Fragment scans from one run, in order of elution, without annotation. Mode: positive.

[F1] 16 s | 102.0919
# mz	I
60.043	100
60.079	24

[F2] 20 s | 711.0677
# mz	I
177.032	12
285.029	17
336.033	50
338.030	100
340.026	35
391.029	17
444.029	43
446.026	31
497.029	23
499.026	23

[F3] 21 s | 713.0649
# mz	I
285.047	23
336.053	32
338.051	100
340.048	84
393.050	23
444.056	38
446.054	63
448.050	26
499.057	43
501.053	26

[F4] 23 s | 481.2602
# mz	I
136.940	100
202.969	5
218.943	65
234.917	17
284.972	6
300.946	61
316.920	70
382.948	11
398.923	9
453.208	32

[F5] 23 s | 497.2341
# mz	I
136.940	95
218.943	61
234.917	44
294.874	4
300.947	28
316.920	100
332.893	21
398.924	30
414.895	6
497.235	72

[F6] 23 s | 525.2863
# mz	I
136.940	51
218.944	41
234.917	23
278.897	11
300.944	15
316.921	43
398.922	16
496.900	21
497.238	100
525.279	19

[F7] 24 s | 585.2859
# mz	I
136.940	3
278.897	2
292.876	2
294.874	3
307.015	11
442.903	2
486.997	6
541.260	71
585.285	100

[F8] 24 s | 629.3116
# mz	I
136.939	17
218.942	13
284.973	23
300.946	29
448.978	16
464.951	30
541.262	20
546.954	17
585.286	79
629.310	100

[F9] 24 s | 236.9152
# mz	I
136.932	48
138.930	100

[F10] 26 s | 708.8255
# mz	I
218.942	41
234.917	68
316.920	100
332.892	56
414.896	43
496.900	51
512.872	70
594.875	60
610.848	61
692.858	43

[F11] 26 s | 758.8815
# mz	I
218.942	31
300.945	32
316.919	62
480.926	46
496.900	33
512.874	29
578.906	65
594.878	37
660.901	32
758.885	100

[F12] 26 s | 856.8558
# mz	I
300.945	38
316.920	69
480.925	49
496.895	39
562.928	32
578.902	82
660.901	30
676.876	26
758.882	100
856.855	62

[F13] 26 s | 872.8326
# mz	I
300.947	43
316.920	100
480.921	70
496.899	62
578.904	77
594.876	56
676.876	56
758.885	43
856.854	79
872.830	88

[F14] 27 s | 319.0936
# mz	I
94.931	5
136.940	24
138.938	23
218.943	17
220.941	9
234.917	5
236.916	6
316.922	7
317.060	4
319.094	100

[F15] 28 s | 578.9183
# mz	I
136.940	10
218.945	9
300.950	7
316.920	11
414.889	5
425.134	100
467.679	5
469.157	95
469.232	10
480.931	10

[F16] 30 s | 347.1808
# mz	I
136.942	2
166.951	7
199.062	4
220.970	2
248.949	4
249.054	4
277.060	3
301.102	2
303.036	13
347.183	100

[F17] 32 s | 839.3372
# mz	I
425.136	55
453.166	100
839.339	15

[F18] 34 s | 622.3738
# mz	I
219.173	67
387.179	16
415.211	21
437.188	8
453.158	4
454.165	3
455.166	15
474.274	100
622.375	85

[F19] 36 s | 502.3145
# mz	I
88.076	3
88.113	53
119.085	2
415.211	3
473.264	10
502.315	100

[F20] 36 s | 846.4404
# mz	I
119.086	14
135.080	6
281.138	13
295.117	3
397.200	3
415.210	100
432.237	46
846.438	24

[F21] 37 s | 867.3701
# mz	I
453.166	100
454.059	12
454.079	8
454.380	9
454.410	11
454.555	27
454.721	21
454.881	18
455.057	11
867.367	18

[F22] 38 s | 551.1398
# mz	I
453.166	100
513.176	8
516.328	28
551.140	7

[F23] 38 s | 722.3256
# mz	I
437.192	100
453.166	50
454.171	4
516.326	8
551.139	3
551.322	9
722.332	11

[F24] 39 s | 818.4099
# mz	I
119.085	12
281.136	6
387.183	19
404.207	8
415.211	100
432.237	57
437.192	29
453.166	4
818.414	20

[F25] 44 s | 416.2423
# mz	I
119.086	100
120.089	57
133.065	3
135.080	13
136.083	7
282.141	4

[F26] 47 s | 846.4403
# mz	I
119.086	9
281.139	6
415.211	100
432.239	28
846.442	13

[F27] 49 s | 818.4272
# mz	I
119.085	4
281.138	3
303.119	3
331.129	8
387.192	66
404.218	18
415.211	34
432.235	11
437.192	100
818.420	17

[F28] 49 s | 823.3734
# mz	I
387.192	6
409.173	22
415.208	3
437.193	100
453.167	8
454.170	7
455.167	14
823.375	47

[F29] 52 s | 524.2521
# mz	I
313.120	7
331.130	10
369.182	6
377.090	5
387.192	7
395.099	17
433.153	6
450.152	4
451.162	100
507.225	5

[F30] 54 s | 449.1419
# mz	I
119.086	15
133.065	15
135.080	19
260.992	12
281.138	19
337.023	45
393.086	98
415.212	100
431.355	4
432.241	4

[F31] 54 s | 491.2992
# mz	I
59.062	6
260.994	7
337.025	28
393.087	66
413.344	6
415.207	10
449.150	69
449.349	5
473.361	11
491.295	100

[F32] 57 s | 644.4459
# mz	I
230.247	100
459.280	5
557.163	6
616.177	35
616.463	3
644.455	39

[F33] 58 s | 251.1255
# mz	I
59.053	4
105.070	6
133.064	100
149.023	10
177.053	3
251.126	14

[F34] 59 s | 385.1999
# mz	I
133.065	100
235.132	6
251.128	34
281.251	4
299.159	3
299.258	13
332.266	4
368.280	3
385.203	8

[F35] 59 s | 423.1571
# mz	I
227.045	2
287.068	4
343.129	11
346.018	2
349.097	1
350.100	5
399.192	8
399.253	1
406.162	9
423.155	100

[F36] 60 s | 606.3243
# mz	I
102.128	15
423.155	26
429.139	15
429.248	58
429.335	15
546.267	17
571.433	26
574.359	15
589.387	16
606.332	100

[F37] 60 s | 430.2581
# mz	I
119.087	5
133.065	100
251.126	57
279.126	5
372.126	4
372.213	4
372.310	82
385.202	12
413.195	11
430.261	52

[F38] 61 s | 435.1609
# mz	I
119.086	5
133.064	18
251.126	34
372.310	41
385.193	7
413.320	5
417.349	6
430.255	28
430.329	19
435.155	100

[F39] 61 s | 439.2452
# mz	I
119.085	26
133.066	7
251.125	9
261.111	13
372.307	6
412.941	6
430.259	16
430.325	6
435.155	100
435.263	14

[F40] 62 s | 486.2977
# mz	I
88.113	6
184.073	29
285.240	3
415.359	10
433.367	8
450.294	10
451.379	7
468.307	100
469.386	4

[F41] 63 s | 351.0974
# mz	I
133.028	8
159.121	7
193.064	38
221.094	6
233.062	8
259.074	8
277.087	47
295.092	15
319.224	40
351.099	100

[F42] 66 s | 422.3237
# mz	I
215.143	29
219.137	9
313.120	88
321.241	25
369.183	23
373.171	9
386.210	35
386.232	8
386.329	15
422.323	100

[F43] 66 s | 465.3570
# mz	I
313.118	37
369.198	24
373.193	14
386.217	16
422.194	19
422.205	28
422.270	29
422.327	100
429.339	13
465.352	35

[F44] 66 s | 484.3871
# mz	I
88.112	17
133.085	21
327.199	29
403.356	21
413.342	23
422.331	18
431.352	45
449.360	25
467.369	98
484.382	100

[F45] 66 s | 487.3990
# mz	I
299.258	14
327.199	37
403.354	24
413.340	27
431.351	50
434.377	24
449.365	46
467.366	81
484.324	20
484.381	100

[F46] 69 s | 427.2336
# mz	I
59.062	74
149.022	100
167.035	23
337.223	34
391.164	46
391.182	72
391.206	50
391.268	36
391.286	30
427.234	100

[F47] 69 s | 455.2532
# mz	I
59.062	63
135.078	5
207.103	10
263.127	32
397.201	100
427.237	3
442.257	21
442.339	7
455.257	39

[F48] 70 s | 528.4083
# mz	I
184.073	91
475.378	4
493.386	4
502.324	6
511.395	9
520.339	100
528.410	16

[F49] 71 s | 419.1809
# mz	I
135.079	4
199.071	4
264.133	4
398.203	8
398.322	11
399.205	27
399.250	16
399.328	28
399.356	4
419.180	100

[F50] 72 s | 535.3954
# mz	I
263.235	9
281.244	7
299.258	16
317.264	12
339.250	26
471.334	8
478.322	18
513.409	6
530.317	18
535.397	100

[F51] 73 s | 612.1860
# mz	I
279.114	4
335.175	4
337.273	12
483.245	38
525.182	8
539.098	8
542.319	100
542.418	5
595.160	26
612.188	16

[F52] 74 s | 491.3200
# mz	I
184.073	46
437.334	4
448.340	8
464.308	7
473.355	4
482.202	5
482.322	100
491.322	57

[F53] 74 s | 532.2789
# mz	I
354.278	5
385.272	34
457.231	13
473.204	13
508.281	9
515.360	5
516.308	24
526.293	63
526.339	13
532.278	100

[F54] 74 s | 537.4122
# mz	I
385.272	18
473.209	23
502.394	11
515.352	11
516.310	11
526.287	31
526.353	9
532.278	100
532.395	35
537.408	22

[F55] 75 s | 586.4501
# mz	I
383.255	4
415.254	6
507.246	68
558.294	5
566.318	100
586.451	23

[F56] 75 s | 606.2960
# mz	I
407.251	3
507.246	5
531.245	62
547.217	17
566.317	9
586.442	3
590.316	100
606.292	78

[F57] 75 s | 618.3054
# mz	I
104.108	4
337.202	3
473.198	6
502.259	6
531.245	10
547.223	10
558.283	13
590.317	21
606.293	37
618.305	100

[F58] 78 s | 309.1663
# mz	I
133.064	100
144.096	7
159.119	19
174.129	10
184.070	15
187.106	10
231.099	50
249.113	15
267.185	9
292.251	10

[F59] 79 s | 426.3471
# mz	I
133.064	6
159.022	25
215.083	8
370.017	4
371.199	100
372.186	4
391.314	4
409.289	7
426.348	76

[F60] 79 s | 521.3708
# mz	I
104.108	14
105.111	4
125.000	5
184.074	100
185.076	21
503.333	31
519.680	3

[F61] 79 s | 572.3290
# mz	I
184.072	41
509.252	3
550.327	11
568.337	100
572.336	32

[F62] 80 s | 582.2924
# mz	I
104.108	4
184.072	14
451.162	3
502.324	7
520.337	100
523.219	20
578.392	7
582.294	89

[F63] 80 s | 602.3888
# mz	I
104.107	3
184.073	11
520.338	15
523.220	15
526.330	6
544.340	100
582.293	49
602.392	12

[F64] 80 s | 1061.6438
# mz	I
483.247	2
520.338	4
542.321	13
543.325	1
1039.670	14
1058.246	1
1061.652	100

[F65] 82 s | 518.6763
# mz	I
146.980	26
184.073	53
313.272	33
327.201	27
459.248	100
473.195	50
481.372	21
498.342	21
498.399	66
501.393	21

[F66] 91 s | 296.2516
# mz	I
59.051	16
87.046	11
88.074	20
149.022	100
184.018	15
240.078	30
254.141	17
279.155	19
279.178	55
279.230	17

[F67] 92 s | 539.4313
# mz	I
379.284	4
391.356	9
485.391	7
486.396	5
491.368	100
503.407	20
504.412	17
521.417	58
522.419	11
539.434	26

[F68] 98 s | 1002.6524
# mz	I
478.329	4
496.339	45
518.320	8
991.669	100
992.670	15
1002.657	90

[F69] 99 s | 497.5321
# mz	I
86.098	5
104.108	24
105.111	10
125.000	9
184.073	100
185.076	46
314.277	9
420.258	4
479.333	68
495.754	7

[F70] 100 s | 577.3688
# mz	I
125.000	1
184.073	22
504.343	2
522.354	31
577.370	100

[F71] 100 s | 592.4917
# mz	I
277.215	5
279.231	12
533.268	3
557.456	15
577.370	100
577.486	4

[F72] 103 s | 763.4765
# mz	I
104.107	6
478.328	5
485.774	4
496.338	3
515.313	58
515.814	17
534.289	2
616.177	2
763.481	100

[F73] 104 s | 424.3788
# mz	I
89.061	11
133.086	21
177.112	6
239.149	100
407.336	38

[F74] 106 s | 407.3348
# mz	I
133.086	14
149.022	60
225.040	5
239.148	100
325.212	6
347.020	7
347.187	28
365.192	14
365.207	13
407.335	64

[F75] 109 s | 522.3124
# mz	I
86.098	5
104.108	23
125.000	8
184.073	100
258.110	4
339.290	8
445.271	4
504.345	64
520.688	7

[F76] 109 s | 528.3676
# mz	I
104.107	5
125.000	6
184.074	63
339.289	9
425.264	3
469.289	43
487.197	4
504.344	16
522.352	36
528.364	100

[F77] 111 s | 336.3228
# mz	I
89.061	18
133.085	7
151.096	100
298.274	9
319.283	25

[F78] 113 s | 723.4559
# mz	I
133.085	4
177.112	4
459.279	30
658.508	100
723.464	93

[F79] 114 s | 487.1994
# mz	I
184.073	6
240.099	4
339.290	14
480.345	100
487.201	27

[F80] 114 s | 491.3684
# mz	I
165.030	10
183.041	17
211.129	7
229.003	38
379.110	10
435.169	100
480.345	34
487.203	27
487.356	5
491.371	45

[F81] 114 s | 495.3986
# mz	I
165.031	15
183.042	20
229.002	43
379.107	12
435.170	100
477.400	11
480.344	19
487.203	19
491.233	21
491.368	59

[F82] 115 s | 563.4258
# mz	I
125.000	1
184.074	28
283.189	3
327.290	2
339.251	23
492.346	8
510.357	36
563.428	100

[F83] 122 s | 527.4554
# mz	I
89.061	18
133.086	38
134.089	13
177.112	15
178.115	7
239.149	10
327.201	93
328.205	100
438.295	11
510.407	33

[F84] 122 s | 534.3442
# mz	I
335.177	4
377.091	7
433.154	55
474.267	6
475.269	29
478.210	5
489.218	3
527.430	6
531.387	100
534.343	92

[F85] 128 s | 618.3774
# mz	I
88.113	26
119.085	1
531.274	4
589.326	16
618.378	100

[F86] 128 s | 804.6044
# mz	I
133.086	3
177.112	2
531.274	1
547.332	1
591.357	11
618.376	18
618.477	4
787.576	1
802.043	1
804.604	100

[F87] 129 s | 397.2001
# mz	I
119.085	23
133.084	7
177.111	8
195.121	100
332.217	9
335.295	14
352.319	33
377.325	71
394.351	40
397.201	26

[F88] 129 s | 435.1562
# mz	I
195.122	21
314.208	16
332.214	13
352.320	45
377.326	42
378.093	12
379.100	28
394.351	28
397.198	17
435.160	100

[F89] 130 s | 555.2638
# mz	I
119.086	28
133.064	12
135.080	3
263.127	29
397.198	7
411.179	4
457.169	3
513.236	4
531.272	54
555.261	100

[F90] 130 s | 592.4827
# mz	I
263.126	3
513.234	4
531.273	14
551.438	5
555.261	100
557.455	17
575.467	9

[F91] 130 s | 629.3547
# mz	I
313.206	12
331.216	20
531.273	14
551.437	21
555.263	95
557.456	40
575.467	30
592.338	60
592.465	100
629.363	31

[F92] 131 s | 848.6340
# mz	I
397.205	3
531.275	18
555.258	7
569.244	3
629.483	4
630.333	4
630.377	70
630.508	8
635.378	7
848.629	100

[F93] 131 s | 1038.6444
# mz	I
508.375	100
531.272	38
532.276	70
533.280	66
548.299	19
549.303	36
550.305	29
630.374	10
848.628	30
1038.641	17

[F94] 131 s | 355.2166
# mz	I
295.195	21
313.204	98
331.216	100
345.239	4
349.232	8
355.213	10

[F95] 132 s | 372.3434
# mz	I
283.264	100
313.204	55
331.214	81
337.327	7
345.233	5
355.107	9
355.253	7
355.283	39
355.324	9
372.347	94

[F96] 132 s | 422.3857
# mz	I
149.023	4
195.123	11
239.149	5
333.247	8
377.331	5
399.308	100
422.383	42

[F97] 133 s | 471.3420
# mz	I
239.149	14
292.299	19
310.309	11
346.199	7
411.236	9
421.351	25
438.376	29
464.311	48
464.346	8
471.343	100

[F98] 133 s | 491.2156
# mz	I
239.159	15
292.305	9
328.182	11
346.192	10
378.095	10
379.093	19
421.355	11
438.377	18
464.313	26
471.346	100

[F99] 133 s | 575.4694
# mz	I
119.086	8
133.065	4
263.128	5
397.199	7
411.176	5
472.291	16
531.272	100
531.370	28
557.463	4
575.466	11

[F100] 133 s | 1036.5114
# mz	I
119.085	3
397.200	4
531.275	76
547.268	3
547.331	17
548.301	34
760.575	100
1036.509	24

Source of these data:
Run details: run type: pooled QC
Study: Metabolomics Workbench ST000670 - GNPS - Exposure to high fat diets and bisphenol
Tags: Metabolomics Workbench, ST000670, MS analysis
